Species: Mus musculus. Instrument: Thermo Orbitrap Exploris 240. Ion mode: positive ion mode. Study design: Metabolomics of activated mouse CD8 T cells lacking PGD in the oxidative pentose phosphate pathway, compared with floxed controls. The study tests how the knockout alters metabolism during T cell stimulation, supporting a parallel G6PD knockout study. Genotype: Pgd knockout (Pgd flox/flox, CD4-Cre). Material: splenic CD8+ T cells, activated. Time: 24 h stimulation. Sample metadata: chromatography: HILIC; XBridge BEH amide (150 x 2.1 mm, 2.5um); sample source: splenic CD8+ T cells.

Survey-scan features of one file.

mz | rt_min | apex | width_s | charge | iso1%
468.389 | 1.99 | 5.8e4 | 15 | 1 | 28
862.559 | 1.99 | 4.2e4 | 5 | 1 | 47
864.575 | 1.99 | 3.1e4 | 5 | - | -
164.070 | 2.03 | 4.5e4 | 7 | - | -
813.575 | 2.08 | 8.7e4 | 5 | 1 | 48
811.560 | 2.08 | 5.3e4 | 5 | - | -
837.575 | 2.08 | 3.9e4 | 5 | - | -
809.544 | 2.08 | 3.5e4 | 5 | - | -
841.606 | 2.08 | 3.4e4 | 5 | - | -
839.591 | 2.08 | 3.2e4 | 5 | - | -
427.168 | 2.10 | 3.9e4 | 6 | - | -
377.045 | 2.10 | 3.6e4 | 6 | - | -
507.438 | 2.12 | 4.8e5 | 5 | 1 | 25
322.204 | 2.12 | 7.0e4 | 5 | - | -
493.422 | 2.12 | 6.4e4 | 7 | - | -
369.079 | 2.15 | 3.7e4 | 5 | - | -
502.210 | 2.17 | 6.9e4 | 6 | - | -
309.127 | 2.19 | 3.0e5 | 6 | 1 | 12
583.295 | 2.19 | 1.3e5 | 6 | - | -
788.544 | 2.19 | 7.5e4 | 9 | 1 | 46
542.243 | 2.21 | 3.8e5 | 6 | 1 | 28
324.217 | 2.21 | 2.5e5 | 4 | - | -
577.519 | 2.21 | 1.7e5 | 6 | 1 | 41
506.172 | 2.21 | 1.7e5 | 6 | - | -
629.300 | 2.21 | 6.9e4 | 4 | - | -
715.354 | 2.21 | 6.7e4 | 7 | - | -
771.515 | 2.21 | 6.1e4 | 6 | 1 | 38
792.576 | 2.21 | 4.5e4 | 6 | - | -
461.226 | 2.21 | 4.2e4 | 4 | - | -
794.591 | 2.21 | 3.7e4 | 6 | - | -
764.544 | 2.21 | 3.4e4 | 6 | - | -
428.409 | 2.21 | 3.2e4 | 4 | - | -
451.376 | 2.23 | 3.7e5 | 5 | 1 | 21
766.560 | 2.23 | 2.7e5 | 12 | 1 | 45
370.277 | 2.23 | 1.8e5 | 6 | 1 | 20
584.243 | 2.23 | 3.8e4 | 4 | - | -
211.132 | 2.23 | 3.2e4 | 4 | - | -
687.323 | 2.23 | 3.2e4 | 6 | - | -
670.274 | 2.24 | 5.0e5 | 5 | 1 | 32
683.269 | 2.24 | 1.5e5 | 4 | - | -
568.457 | 2.24 | 1.1e5 | 5 | - | -
437.360 | 2.24 | 8.0e4 | 4 | - | -
433.194 | 2.24 | 6.4e4 | 4 | - | -
316.212 | 2.24 | 3.1e4 | 6 | - | -
540.426 | 2.26 | 2.3e5 | 5 | - | -
647.198 | 2.26 | 7.4e4 | 4 | - | -
420.332 | 2.26 | 3.7e4 | 6 | - | -
686.557 | 2.28 | 5.1e5 | 5 | 1 | 46
916.673 | 2.28 | 4.5e5 | 6 | 1 | 53
302.215 | 2.28 | 2.7e5 | 5 | - | -
944.705 | 2.28 | 2.4e5 | 6 | 1 | 55
902.659 | 2.28 | 1.7e5 | 5 | 1 | 55
874.626 | 2.28 | 1.3e5 | 5 | 1 | 56
930.689 | 2.28 | 1.3e5 | 6 | 1 | 62
671.522 | 2.28 | 1.2e5 | 4 | - | -
714.589 | 2.28 | 1.0e5 | 4 | - | -
972.736 | 2.28 | 9.6e4 | 5 | 1 | 69
337.143 | 2.28 | 4.1e4 | 5 | - | -
776.517 | 2.29 | 6.3e5 | 5 | 1 | 40
691.315 | 2.29 | 6.1e5 | 5 | 1 | 27
846.595 | 2.29 | 5.8e5 | 5 | 1 | 46
998.290 | 2.29 | 4.6e5 | 6 | 1 | 74
288.199 | 2.29 | 4.2e5 | 5 | - | -
719.346 | 2.29 | 3.9e5 | 6 | 1 | 38
832.580 | 2.29 | 2.6e5 | 6 | 1 | 47
184.060 | 2.29 | 2.6e5 | 6 | - | -
878.284 | 2.29 | 2.5e5 | 5 | 1 | 79
667.191 | 2.29 | 2.3e5 | 5 | - | -
709.326 | 2.29 | 2.1e5 | 5 | - | -
732.342 | 2.29 | 2.1e5 | 6 | 1 | 30
707.311 | 2.29 | 2.1e5 | 7 | 1 | 31
804.548 | 2.29 | 2.0e5 | 6 | - | -
616.479 | 2.29 | 2.0e5 | 6 | 1 | 42
707.106 | 2.29 | 2.0e5 | 7 | 1 | 50
588.448 | 2.29 | 1.8e5 | 6 | - | -
643.490 | 2.29 | 1.7e5 | 5 | 1 | 38
644.511 | 2.29 | 1.5e5 | 6 | - | -
693.331 | 2.29 | 1.5e5 | 5 | - | -
680.443 | 2.29 | 1.5e5 | 8 | - | -
189.057 | 2.29 | 1.4e5 | 10 | - | -
952.303 | 2.29 | 1.3e5 | 5 | 1 | 88
615.459 | 2.29 | 1.3e5 | 4 | - | -
695.360 | 2.29 | 1.3e5 | 4 | - | -
751.337 | 2.29 | 1.1e5 | 5 | - | -
656.298 | 2.29 | 1.1e5 | 6 | - | -
737.358 | 2.29 | 1.1e5 | 4 | - | -
455.337 | 2.29 | 1.0e5 | 8 | - | -
804.585 | 2.29 | 9.6e4 | 4 | - | -
735.342 | 2.29 | 8.9e4 | 5 | - | -
684.541 | 2.29 | 7.8e4 | 4 | - | -
965.298 | 2.29 | 7.7e4 | 4 | - | -
673.326 | 2.29 | 7.6e4 | 6 | - | -
790.249 | 2.29 | 6.8e4 | 4 | - | -
762.560 | 2.31 | 6.6e5 | 7 | 1 | 51
560.416 | 2.31 | 6.5e5 | 6 | 1 | 34
676.305 | 2.31 | 5.7e5 | 6 | 1 | 32
730.246 | 2.31 | 5.4e5 | 5 | 1 | 56
411.105 | 2.31 | 5.2e5 | 5 | - | -
646.258 | 2.31 | 4.6e5 | 6 | 1 | 24
804.265 | 2.31 | 3.9e5 | 6 | 1 | 66
501.337 | 2.31 | 3.5e5 | 5 | 1 | 29
353.048 | 2.31 | 3.1e5 | 6 | - | -
705.295 | 2.31 | 2.9e5 | 6 | 1 | 26
682.364 | 2.31 | 2.9e5 | 6 | 1 | 38
752.540 | 2.31 | 2.8e5 | 7 | 1 | 47
723.306 | 2.31 | 2.3e5 | 6 | - | -
688.268 | 2.31 | 2.3e5 | 7 | - | -
212.149 | 2.31 | 2.0e5 | 10 | - | -
616.443 | 2.31 | 1.8e5 | 5 | 1 | 40
692.299 | 2.31 | 1.8e5 | 10 | - | -
516.427 | 2.31 | 1.7e5 | 6 | - | -
642.212 | 2.31 | 1.7e5 | 6 | 1 | 51
817.260 | 2.31 | 1.7e5 | 5 | 1 | 61
670.470 | 2.31 | 1.5e5 | 7 | - | -
716.230 | 2.31 | 1.4e5 | 5 | - | -
685.437 | 2.31 | 1.4e5 | 7 | 1 | 48
891.279 | 2.31 | 1.3e5 | 5 | 1 | 73
801.573 | 2.31 | 1.3e5 | 9 | - | -
698.500 | 2.31 | 1.2e5 | 6 | - | -
386.327 | 2.31 | 1.2e5 | 5 | - | -
644.475 | 2.31 | 1.2e5 | 5 | - | -
488.395 | 2.31 | 1.1e5 | 6 | - | -
733.326 | 2.31 | 1.1e5 | 5 | - | -
427.306 | 2.31 | 1.1e5 | 11 | - | -
744.469 | 2.31 | 1.1e5 | 4 | - | -
344.243 | 2.31 | 1.1e5 | 3 | - | -
544.458 | 2.31 | 9.6e4 | 4 | - | -
658.294 | 2.31 | 9.5e4 | 6 | - | -
257.178 | 2.31 | 9.4e4 | 13 | - | -
399.274 | 2.31 | 8.7e4 | 6 | - | -
794.549 | 2.31 | 8.3e4 | 6 | - | -
712.471 | 2.31 | 8.0e4 | 4 | - | -
483.368 | 2.31 | 6.9e4 | 4 | - | -
579.388 | 2.31 | 6.0e4 | 4 | - | -
447.347 | 2.32 | 4.0e5 | 7 | 1 | 32
819.585 | 2.32 | 2.4e5 | 7 | 1 | 69
743.242 | 2.32 | 1.8e5 | 5 | - | -
588.411 | 2.32 | 1.7e5 | 6 | - | -
586.440 | 2.32 | 1.7e5 | 6 | - | -
672.273 | 2.32 | 1.6e5 | 8 | - | -
669.223 | 2.32 | 1.5e5 | 4 | - | -
648.274 | 2.32 | 1.5e5 | 5 | - | -
559.396 | 2.32 | 1.2e5 | 5 | - | -
460.364 | 2.32 | 1.2e5 | 5 | - | -
624.419 | 2.32 | 1.2e5 | 5 | - | -
536.166 | 2.32 | 1.2e5 | 8 | - | -
274.183 | 2.32 | 1.1e5 | 4 | - | -
690.284 | 2.32 | 1.0e5 | 6 | - | -
696.476 | 2.32 | 8.8e4 | 5 | - | -
773.540 | 2.32 | 8.6e4 | 6 | - | -
492.406 | 2.32 | 8.5e4 | 4 | - | -
777.573 | 2.32 | 7.2e4 | 9 | - | -
610.185 | 2.32 | 6.2e4 | 10 | - | -
419.316 | 2.34 | 6.2e5 | 6 | 1 | 25
490.338 | 2.34 | 5.7e5 | 6 | 1 | 34
490.390 | 2.34 | 4.7e5 | 6 | 1 | 34
798.590 | 2.34 | 4.4e5 | 4 | 1 | 57
537.150 | 2.34 | 4.3e5 | 5 | 1 | 43
413.267 | 2.34 | 3.4e5 | 6 | - | -
442.354 | 2.34 | 3.2e5 | 7 | - | -
516.361 | 2.34 | 2.7e5 | 5 | - | -
568.193 | 2.34 | 2.4e5 | 6 | 1 | 43
554.441 | 2.34 | 2.3e5 | 6 | - | -
576.333 | 2.34 | 2.1e5 | 6 | - | -
544.392 | 2.34 | 1.8e5 | 5 | - | -
537.486 | 2.34 | 1.7e5 | 8 | - | -
494.174 | 2.34 | 1.7e5 | 5 | - | -
637.306 | 2.34 | 1.5e5 | 7 | - | -
227.659 | 2.34 | 1.5e5 | 10 | - | -
477.428 | 2.34 | 1.5e5 | 6 | - | -
261.148 | 2.34 | 1.4e5 | 4 | - | -
611.169 | 2.34 | 1.1e5 | 4 | - | -
560.380 | 2.34 | 1.1e5 | 4 | - | -
708.295 | 2.34 | 9.9e4 | 5 | - | -
475.298 | 2.34 | 9.3e4 | 4 | - | -
593.158 | 2.34 | 8.9e4 | 4 | 1 | 61
618.226 | 2.34 | 8.6e4 | 4 | - | -
566.440 | 2.34 | 7.7e4 | 4 | - | -
444.420 | 2.34 | 7.5e4 | 4 | - | -
135.101 | 2.34 | 6.0e4 | 14 | - | -
393.370 | 2.36 | 6.1e5 | 6 | 1 | 15
354.373 | 2.36 | 5.9e5 | 5 | 1 | 20
548.302 | 2.36 | 5.7e5 | 5 | 1 | 30
368.389 | 2.36 | 5.0e5 | 5 | 1 | 20
499.334 | 2.36 | 5.0e5 | 6 | 1 | 30
299.258 | 2.36 | 4.9e5 | 6 | - | -
167.034 | 2.36 | 4.9e5 | 6 | - | -
374.342 | 2.36 | 4.1e5 | 5 | - | -
365.339 | 2.36 | 3.7e5 | 5 | - | -
519.140 | 2.36 | 3.6e5 | 7 | 1 | 40
402.373 | 2.36 | 3.6e5 | 6 | 1 | 27
429.373 | 2.36 | 3.4e5 | 6 | 1 | 28
396.420 | 2.36 | 3.0e5 | 7 | 1 | 28
473.319 | 2.36 | 3.0e5 | 6 | - | -
531.275 | 2.36 | 2.9e5 | 6 | 1 | 36
366.323 | 2.36 | 2.5e5 | 6 | - | -
424.452 | 2.36 | 2.2e5 | 7 | - | -
479.444 | 2.36 | 2.0e5 | 6 | - | -
382.405 | 2.36 | 1.9e5 | 6 | - | -
452.483 | 2.36 | 1.8e5 | 7 | - | -
